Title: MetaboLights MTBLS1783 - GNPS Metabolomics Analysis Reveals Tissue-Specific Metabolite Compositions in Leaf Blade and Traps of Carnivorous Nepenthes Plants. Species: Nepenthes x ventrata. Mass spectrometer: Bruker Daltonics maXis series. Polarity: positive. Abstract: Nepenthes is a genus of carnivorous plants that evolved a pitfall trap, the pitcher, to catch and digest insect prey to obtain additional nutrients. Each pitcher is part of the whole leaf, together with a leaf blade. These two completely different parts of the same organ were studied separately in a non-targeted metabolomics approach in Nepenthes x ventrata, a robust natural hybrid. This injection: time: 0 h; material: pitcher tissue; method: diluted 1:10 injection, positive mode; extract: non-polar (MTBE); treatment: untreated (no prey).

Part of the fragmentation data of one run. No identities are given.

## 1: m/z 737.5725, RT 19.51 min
productMz = [74.0985,188.0511,232.9312,240.9675,248.9753,328.0751,328.2360,338.9562,411.1043,424.8968,481.3395,485.2784,515.8069,718.6053,737.5775];
I = [53,70,65,51,51,56,87,75,80,112,58,65,73,63,999];

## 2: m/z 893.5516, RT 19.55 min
productMz = [90.9444,90.9759,172.9778,226.9465,311.0069,343.0226,353.9210,362.8466,369.1995,469.0498,528.2140,538.2729,539.2380,539.2905,540.2427,584.2369,594.9335,615.2604,616.2640,617.2574,670.7913,893.5553];
I = [71,63,79,116,71,114,71,65,89,99,73,71,999,69,272,85,77,426,140,79,77,240];

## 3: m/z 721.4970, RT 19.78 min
productMz = [59.0604,99.0466,165.0638,172.9838,195.0398,254.9860,308.9589,373.1500,390.9544,397.2677,425.3678,443.3491,447.9025,451.2481,495.2751,530.4424,540.9536,551.3364,575.2825,580.9119,704.4275,721.5038];
I = [999,63,70,79,72,65,63,70,98,163,81,60,100,95,72,81,67,91,98,65,79,321];

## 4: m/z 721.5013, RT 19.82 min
productMz = [59.0609,60.0622,90.9753,133.9804,158.9669,164.9193,177.0096,216.9165,232.9049,248.8841,259.1297,265.1893,295.2285,300.8984,321.8840,380.9341,384.1516,398.2784,516.8510,585.0963,588.0998];
I = [999,110,102,89,87,153,112,51,79,79,56,105,89,51,95,84,59,110,66,56,66];

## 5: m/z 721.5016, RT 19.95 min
productMz = [59.0608,81.0711,86.0981,90.9782,113.0594,124.9425,158.9662,159.9627,191.0308,219.1420,225.8800,227.1991,365.8837,397.2740,398.2874,448.4479,448.9281,466.1263,520.3575,652.8740,657.4006,659.3484];
I = [999,72,80,65,81,54,168,74,47,72,56,58,52,107,56,72,49,49,56,65,56,56];

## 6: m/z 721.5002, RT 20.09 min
productMz = [59.0607,60.0830,121.0999,126.0240,158.9693,180.9811,226.9489,227.1991,240.9697,252.9709,284.9168,285.0714,330.1793,402.0395,426.2377,438.1805,538.9719,719.5325,721.4961];
I = [999,112,50,67,63,44,60,83,68,41,65,84,62,50,78,41,44,58,102];

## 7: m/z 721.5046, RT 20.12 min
productMz = [59.0607,104.9898,131.0713,140.0781,226.9633,231.9467,242.9260,291.2306,343.1827,349.9891,398.2878,447.9214,458.9384,513.2518,721.5028];
I = [999,80,123,96,78,83,89,69,60,80,65,56,72,49,98];

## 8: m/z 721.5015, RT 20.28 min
productMz = [58.9679,59.0602,60.0633,90.9748,120.9412,158.9633,226.9514,240.9643,299.9874,373.9530,382.9818,387.1207,390.9521,398.2841,399.1412,457.8803,459.8989,498.2859,557.2242,660.3187,701.6230,721.4992];
I = [91,999,76,69,65,97,102,110,43,60,89,63,56,47,52,73,54,69,48,58,63,73];

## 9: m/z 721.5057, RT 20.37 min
productMz = [59.0603,59.9390,132.9884,158.9625,163.1467,210.0689,271.2290,302.9391,315.1253,383.9730,415.8707,492.9885,534.2255,539.3088,595.3287,645.7570,656.9151,721.5156];
I = [999,53,67,67,102,104,51,88,55,73,61,41,82,57,61,41,69,255];

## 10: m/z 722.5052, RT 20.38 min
productMz = [59.0603,60.0829,80.9497,171.0636,175.8666,200.0978,216.9209,226.9545,285.1810,307.8710,311.1956,347.1009,414.1606,470.1992,505.8496,574.8756,623.3718,719.6534];
I = [999,88,120,98,404,93,103,105,105,85,58,50,63,68,85,63,53,58];

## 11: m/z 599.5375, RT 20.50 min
productMz = [59.0623,60.0639,71.0491,121.0661,139.0715,151.0759,151.1003,152.0795,153.0895,161.1320,183.1384,221.7830,243.0242,284.1773,324.9334,417.3730,417.4143,418.3709,462.0087,463.8833,597.7120,599.5361];
I = [97,150,192,103,155,999,103,318,218,95,116,89,131,100,63,783,74,189,74,87,66,100];

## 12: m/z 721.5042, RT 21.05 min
productMz = [59.0602,90.9761,149.1335,152.1532,173.1217,215.0702,232.9399,240.9650,245.0739,247.0975,253.0560,336.9922,344.2246,439.1949,451.2692,462.1871,495.2617,707.3574];
I = [999,68,68,88,79,126,81,77,47,90,52,92,59,99,65,68,95,45];

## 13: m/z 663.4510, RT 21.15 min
productMz = [57.0697,120.9980,185.1279,189.1129,292.1220,307.1022,322.9683,344.8625,360.0201,383.1366,384.1436,439.2039,440.2083,495.2693,496.2658,551.3286,552.3389,607.3676,607.3974,608.3943,630.2370,663.4557];
I = [172,91,77,73,75,77,99,81,85,405,111,999,138,899,482,247,136,89,184,211,83,393];

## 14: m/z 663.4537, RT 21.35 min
productMz = [90.9778,103.0214,175.0329,186.9953,333.1249,363.1693,383.1125,383.1372,383.1692,385.1424,405.1239,439.2024,440.2096,495.2672,496.2667,497.2734,551.3298,552.3321,607.3908,609.3986,661.5281,663.4445];
I = [84,96,116,71,73,123,78,237,80,84,98,442,173,999,575,98,235,123,253,119,84,661];

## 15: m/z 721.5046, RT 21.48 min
productMz = [59.0602,89.0608,153.0922,158.9645,187.0195,216.9241,315.1145,343.2886,362.9318,372.9461,390.9527,495.2621,515.9705,721.4979];
I = [999,131,85,87,85,67,53,82,47,60,56,58,60,62];

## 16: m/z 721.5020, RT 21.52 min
productMz = [59.0606,59.0752,60.0648,113.0594,191.1074,216.9227,226.9522,257.9573,271.1093,376.9402,383.0977,443.3066,451.8847,495.2658,502.7963,594.4307,607.3865,687.9034,721.5105];
I = [999,126,76,51,76,140,101,76,92,64,76,83,57,73,94,57,53,55,131];

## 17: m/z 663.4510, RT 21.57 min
productMz = [57.0695,58.0760,90.9763,120.9989,251.0427,302.2548,323.1228,328.0790,363.1646,364.1771,383.1406,426.9319,439.2062,440.2069,442.2159,476.1180,495.2704,496.2696,551.3268,552.3268,607.3932,663.4547];
I = [160,81,77,67,71,57,57,75,71,65,233,57,827,341,59,122,999,395,253,168,229,541];

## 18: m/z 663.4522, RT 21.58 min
productMz = [57.0700,121.0137,176.0729,216.9221,315.0784,327.0812,335.1456,345.1656,379.3353,383.1422,424.8721,439.2041,440.2046,450.9366,495.2668,496.2753,496.3436,551.3241,552.3286,607.3901,608.3758,663.4576];
I = [68,93,55,66,51,152,75,70,51,348,64,335,296,59,999,172,88,134,64,75,62,619];

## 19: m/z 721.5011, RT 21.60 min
productMz = [59.0604,80.9459,123.0986,158.9644,223.1143,227.2005,240.9651,246.9200,312.1818,352.8326,373.1426,397.2830,431.9192,447.9049,518.0641,663.9382,719.7177,721.4999];
I = [999,62,124,122,64,80,96,115,94,92,57,60,71,78,124,48,85,46];

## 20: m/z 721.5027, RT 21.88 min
productMz = [59.0604,133.0638,133.0847,172.9772,174.9564,177.1639,226.9480,227.1984,234.0438,267.9291,330.0003,332.1812,342.0836,357.3238,367.2043,460.8441,495.2574,551.3291,591.7822,593.6105,686.2231,721.5054];
I = [999,56,60,70,80,95,142,56,97,64,50,45,74,72,76,45,52,50,45,93,52,140];

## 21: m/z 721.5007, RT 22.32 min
productMz = [59.0602,80.9483,99.0793,132.9841,196.0335,230.9352,240.9656,308.0325,314.0434,316.0544,382.8813,423.1815,424.2597,469.0596,681.4539];
I = [999,48,114,48,48,46,51,44,59,53,62,64,46,42,55];

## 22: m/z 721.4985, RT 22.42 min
productMz = [54.0568,57.0710,59.0604,60.0646,90.9773,142.0822,155.0682,158.9663,222.0735,240.0209,240.9715,255.2390,285.2259,311.0629,351.7960,364.9249,451.1664,477.1964,496.2735,657.0568,718.6548,719.1132];
I = [136,179,999,90,58,75,61,141,75,80,56,73,80,63,99,104,68,109,63,78,56,80];

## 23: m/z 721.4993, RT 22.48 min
productMz = [59.0605,90.9772,99.0436,125.0686,158.9622,175.0707,189.1691,216.9203,230.9381,299.0822,324.9037,428.0923,430.1259,433.9158,434.9053,439.4265,449.9156,467.3207,499.2755,527.0197,703.1438,721.5005];
I = [999,123,72,62,49,60,57,110,94,53,85,49,68,47,62,55,59,55,57,55,53,113];

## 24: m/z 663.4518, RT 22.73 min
productMz = [57.0703,59.0608,80.9485,95.0836,147.1161,307.1081,327.0792,328.0898,383.1412,384.1398,439.2029,440.1999,479.2305,495.2658,496.2721,551.3274,552.3405,607.3886,620.3129,663.4577];
I = [121,87,40,61,50,58,48,54,153,74,649,99,43,999,196,89,62,82,57,260];

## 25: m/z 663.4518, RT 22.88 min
productMz = [99.0429,107.0810,111.1178,113.0611,164.1528,173.0142,183.1687,188.0310,229.0375,327.0793,383.1361,400.8222,439.2037,440.2056,495.2671,496.2700,551.3259,552.3234,607.3955,608.4113,661.4952,663.4584];
I = [71,62,84,80,102,70,68,87,84,95,162,64,999,168,942,319,116,100,391,73,64,519];

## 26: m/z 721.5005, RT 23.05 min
productMz = [45.0454,59.0604,59.0765,61.0262,135.1137,171.0609,208.8917,227.2014,291.0611,317.0961,384.0419,405.9749,495.2599,507.0447,511.0271,576.8171,651.9770,664.4525];
I = [75,999,278,70,52,54,70,86,86,109,192,70,96,88,57,60,93,109];

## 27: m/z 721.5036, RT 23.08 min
productMz = [59.0610,74.0950,90.9741,123.1147,158.9613,179.1058,188.9560,191.1077,205.0453,218.9215,285.2726,301.2061,347.1724,389.1638,425.1085,441.3943,469.8630,721.5063];
I = [999,61,100,73,79,65,77,73,65,46,67,48,86,102,40,42,73,224];

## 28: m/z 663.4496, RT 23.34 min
productMz = [57.0696,147.1145,177.1650,212.2110,272.0486,287.1038,307.1101,327.0834,345.8616,383.1416,384.1499,439.2064,440.2045,484.3118,495.2174,495.2669,496.2713,496.5803,529.2380,551.3195,607.3937,663.4530];
I = [140,82,85,82,87,102,115,82,102,451,120,924,137,82,80,999,658,87,95,229,145,404];

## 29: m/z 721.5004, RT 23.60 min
productMz = [59.0054,59.0611,71.0585,114.0915,148.0315,157.0973,207.0624,217.0432,230.9445,323.1658,430.9137,449.1258,459.9638,477.3136,483.0447,586.8914,586.9235,714.8785];
I = [78,999,142,103,62,76,99,76,89,71,48,71,66,80,53,60,60,69];

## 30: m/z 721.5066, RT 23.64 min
productMz = [59.0608,60.0647,80.9477,86.1045,200.9475,214.9680,226.9539,232.9376,241.0027,256.9607,311.9329,351.0156,430.9105,447.9037,451.8867,489.1968,535.9593,550.9454,587.1851,588.9697];
I = [999,120,160,95,55,110,93,85,70,68,83,123,75,70,58,75,85,50,98,55];
